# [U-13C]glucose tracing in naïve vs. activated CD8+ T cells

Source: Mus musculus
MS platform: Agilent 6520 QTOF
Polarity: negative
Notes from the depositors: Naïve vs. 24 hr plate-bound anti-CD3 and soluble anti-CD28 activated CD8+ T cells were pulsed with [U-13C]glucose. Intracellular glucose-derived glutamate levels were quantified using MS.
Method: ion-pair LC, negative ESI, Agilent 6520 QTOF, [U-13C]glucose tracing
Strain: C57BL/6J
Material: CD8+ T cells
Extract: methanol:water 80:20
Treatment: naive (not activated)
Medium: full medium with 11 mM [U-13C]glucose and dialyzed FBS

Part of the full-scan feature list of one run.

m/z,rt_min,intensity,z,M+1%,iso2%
401.010,3.10,1.2e3,-,-,-
238.998,3.10,1.1e3,-,-,-
231.001,3.10,1.2e3,-,-,-
393.007,3.11,1.9e3,-,-,-
387.013,3.11,1.4e3,-,-,-
319.001,3.11,1.4e3,-,-,-
335.008,3.11,1.2e3,-,-,-
212.996,3.11,1.1e3,-,-,-
417.016,3.11,1.3e3,-,-,-
285.005,3.11,1.2e3,-,-,-
489.016,3.11,1.2e3,-,-,-
294.997,3.11,1.3e3,-,-,-
246.998,3.11,1.2e3,-,-,-
283.009,3.11,1.2e3,-,-,-
357.006,3.12,1.8e3,-,-,-
433.014,3.12,1.2e3,-,-,-
371.015,3.12,1.2e3,-,-,-
379.001,3.13,1.7e3,-,-,-
377.007,3.13,1.1e3,-,-,-
405.014,3.13,1.7e3,-,-,-
345.007,3.13,1.1e3,-,-,-
327.004,3.14,1.4e3,-,-,-
317.002,3.14,1.2e3,-,-,-
339.007,3.14,1.7e3,-,-,-
355.014,3.15,2.1e3,-,-,-
385.006,3.15,1.3e3,-,-,-
347.006,3.15,1.2e3,-,-,-
505.017,3.15,1.2e3,-,-,-
287.000,3.16,1.5e3,-,-,-
264.012,3.16,1.4e3,-,-,-
301.009,3.16,1.6e3,-,-,-
295.003,3.17,1.4e3,-,-,-
301.012,3.17,1.4e3,-,-,-
305.010,3.17,1.3e3,-,-,-
345.132,3.18,3.3e3,1,18,-
194.104,3.18,2.0e3,-,-,-
411.009,3.18,1.3e3,-,-,-
191.006,3.18,1.1e3,-,-,-
277.143,3.18,1.2e3,-,-,-
236.993,3.18,1.2e3,-,-,-
263.002,3.18,1.1e3,-,-,-
345.002,3.19,1.5e3,-,-,-
256.998,3.19,1.3e3,-,-,-
267.114,3.19,1.8e3,-,-,-
247.002,3.19,1.3e3,-,-,-
360.183,3.20,2.3e3,-,-,-
253.001,3.20,1.1e3,-,-,-
241.009,3.20,2.4e3,-,-,-
280.999,3.20,1.5e3,-,-,-
285.003,3.20,1.2e3,-,-,-
257.003,3.21,1.2e3,-,-,-
343.005,3.21,2.7e3,-,-,-
326.999,3.21,1.7e3,-,-,-
389.005,3.21,1.5e3,-,-,-
379.003,3.21,1.4e3,-,-,-
303.008,3.21,1.2e3,-,-,-
449.018,3.21,1.2e3,-,-,-
383.017,3.22,1.2e3,-,-,-
443.014,3.22,1.2e3,-,-,-
223.012,3.22,1.2e3,-,-,-
313.008,3.22,1.1e3,-,-,-
307.003,3.22,1.6e3,-,-,-
389.010,3.22,1.5e3,-,-,-
369.012,3.22,1.5e3,-,-,-
431.011,3.22,1.2e3,-,-,-
463.012,3.22,1.2e3,-,-,-
262.999,3.22,1.1e3,-,-,-
365.012,3.22,1.1e3,-,-,-
218.995,3.23,1.5e3,-,-,-
397.010,3.23,1.2e3,-,-,-
162.996,3.23,1.7e3,-,-,-
150.999,3.23,1.2e3,-,-,-
283.006,3.23,1.2e3,-,-,-
337.012,3.24,1.7e3,-,-,-
257.000,3.24,1.5e3,-,-,-
387.012,3.24,1.4e3,-,-,-
453.014,3.24,1.3e3,-,-,-
377.009,3.24,1.2e3,-,-,-
212.999,3.24,1.2e3,-,-,-
268.996,3.24,1.7e3,-,-,-
419.013,3.24,1.5e3,-,-,-
299.004,3.24,1.3e3,-,-,-
194.994,3.24,2.9e3,-,-,-
278.993,3.24,1.4e3,-,-,-
236.997,3.24,1.2e3,-,-,-
315.006,3.25,1.2e3,-,-,-
415.017,3.25,1.2e3,-,-,-
187.044,3.25,1.1e3,-,-,-
531.015,3.25,1.1e3,-,-,-
285.009,3.25,1.1e3,-,-,-
303.013,3.26,1.1e3,-,-,-
353.037,3.26,1.7e3,-,-,-
383.016,3.26,1.4e3,-,-,-
333.009,3.26,1.5e3,-,-,-
371.012,3.26,1.3e3,-,-,-
549.023,3.26,1.2e3,-,-,-
433.017,3.27,1.4e3,-,-,-
276.998,3.27,2.8e3,-,-,-
247.000,3.27,1.5e3,-,-,-
253.005,3.27,1.2e3,-,-,-
